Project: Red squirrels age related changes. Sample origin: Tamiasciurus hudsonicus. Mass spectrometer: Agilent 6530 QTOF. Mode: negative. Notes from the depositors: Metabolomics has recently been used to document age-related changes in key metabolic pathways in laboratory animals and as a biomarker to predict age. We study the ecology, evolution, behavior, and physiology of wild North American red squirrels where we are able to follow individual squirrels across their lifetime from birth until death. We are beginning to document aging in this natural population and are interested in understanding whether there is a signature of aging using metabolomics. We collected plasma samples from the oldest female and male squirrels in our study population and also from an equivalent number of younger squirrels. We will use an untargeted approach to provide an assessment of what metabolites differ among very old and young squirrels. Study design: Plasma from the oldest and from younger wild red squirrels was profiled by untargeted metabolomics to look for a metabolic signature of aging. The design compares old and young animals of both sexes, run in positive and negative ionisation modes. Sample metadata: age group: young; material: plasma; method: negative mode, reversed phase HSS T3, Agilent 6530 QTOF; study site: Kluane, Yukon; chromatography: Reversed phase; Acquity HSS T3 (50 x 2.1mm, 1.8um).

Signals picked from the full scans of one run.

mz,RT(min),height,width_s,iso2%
160.842,0.50,1.1e4,3,100
148.949,0.50,8.0e3,3,39
158.978,0.51,3.4e4,3,14
362.941,0.53,2.3e4,3,15
226.965,0.53,1.6e4,3,14
294.953,0.53,1.3e4,3,-
430.928,0.53,8.4e3,2,-
112.986,0.55,3.2e5,3,-
248.960,0.55,2.1e5,3,-
316.948,0.55,1.9e5,3,2
452.924,0.55,1.6e5,3,3
588.899,0.55,1.5e5,3,4
384.936,0.55,1.5e5,3,2
520.911,0.55,1.5e5,3,4
656.887,0.55,1.0e5,3,4
724.875,0.55,9.2e4,3,4
792.862,0.55,7.7e4,3,4
180.973,0.55,7.3e4,3,-
860.849,0.55,5.7e4,2,-
928.837,0.55,4.3e4,2,-
996.825,0.55,3.2e4,2,-
758.868,0.55,2.6e4,2,-
826.855,0.55,2.6e4,2,-
894.843,0.55,2.2e4,2,-
962.831,0.55,1.9e4,2,-
604.872,0.55,1.7e4,3,-
536.885,0.55,1.5e4,3,-
672.859,0.55,1.4e4,2,-
740.849,0.55,1.3e4,2,-
468.897,0.55,1.2e4,3,-
690.881,0.55,1.1e4,2,-
834.844,0.55,9.9e3,2,-
800.847,0.55,9.7e3,2,-
936.824,0.55,8.9e3,2,-
868.835,0.55,8.6e3,2,-
766.856,0.55,8.4e3,2,-
876.831,0.55,8.3e3,2,-
793.363,0.55,8.3e3,2,-
970.819,0.55,8.2e3,2,-
306.919,0.57,6.6e4,2,-
238.931,0.57,5.8e4,2,-
374.907,0.57,4.5e4,2,-
510.882,0.57,3.7e4,2,-
578.870,0.57,3.0e4,2,-
308.916,0.57,2.1e4,3,-
240.929,0.57,1.9e4,2,-
646.857,0.57,1.8e4,2,-
434.862,0.57,1.2e4,2,-
512.879,0.57,1.1e4,2,-
102.957,0.58,6.2e4,3,-
296.889,0.58,3.9e4,2,-
228.902,0.58,3.0e4,2,-
364.877,0.58,2.0e4,2,-
104.954,0.58,1.9e4,3,-
230.900,0.58,1.9e4,2,-
354.848,0.58,1.7e4,2,-
356.845,0.58,1.5e4,2,-
170.944,0.58,1.5e4,2,-
366.875,0.58,1.3e4,2,-
422.835,0.58,1.1e4,2,-
424.833,0.58,1.1e4,2,-
482.791,0.58,9.9e3,2,-
550.778,0.58,8.9e3,2,-
540.750,0.58,8.6e3,2,-
286.861,0.59,3.5e4,2,-
288.858,0.59,3.4e4,2,-
220.870,0.59,1.6e4,2,-
346.816,0.59,1.3e4,2,-
290.855,0.59,9.9e3,2,-
344.819,0.59,9.4e3,2,-
160.915,0.59,8.5e3,2,-
472.762,0.59,8.3e3,2,-
414.804,0.59,8.1e3,2,-
278.829,0.60,3.5e4,2,-
135.031,0.66,2.1e5,3,-
130.063,0.66,1.2e4,3,-
955.971,0.66,1.2e4,8,40
179.056,0.67,3.3e4,4,-
256.060,0.67,2.5e4,3,35
185.023,0.67,1.7e4,3,-
160.842,0.67,9.7e3,6,-
162.839,0.67,8.9e3,6,-
133.015,0.68,1.6e5,3,-
377.087,0.68,7.4e4,4,37
264.058,0.68,2.9e4,3,34
254.982,0.68,2.8e4,3,-
199.038,0.68,2.3e4,3,-
191.054,0.68,2.0e4,2,-
435.045,0.68,1.7e4,3,65
119.035,0.68,1.5e4,14,-
286.041,0.68,1.5e4,3,-
228.081,0.68,1.4e4,3,-
274.104,0.68,1.3e4,4,-
224.975,0.68,1.1e4,2,-
173.093,0.68,1.0e4,3,-
343.999,0.68,8.9e3,3,69
201.037,0.68,8.4e3,3,-
197.808,0.69,5.6e4,8,-
195.811,0.69,4.4e4,8,-
167.021,0.69,3.6e4,4,-
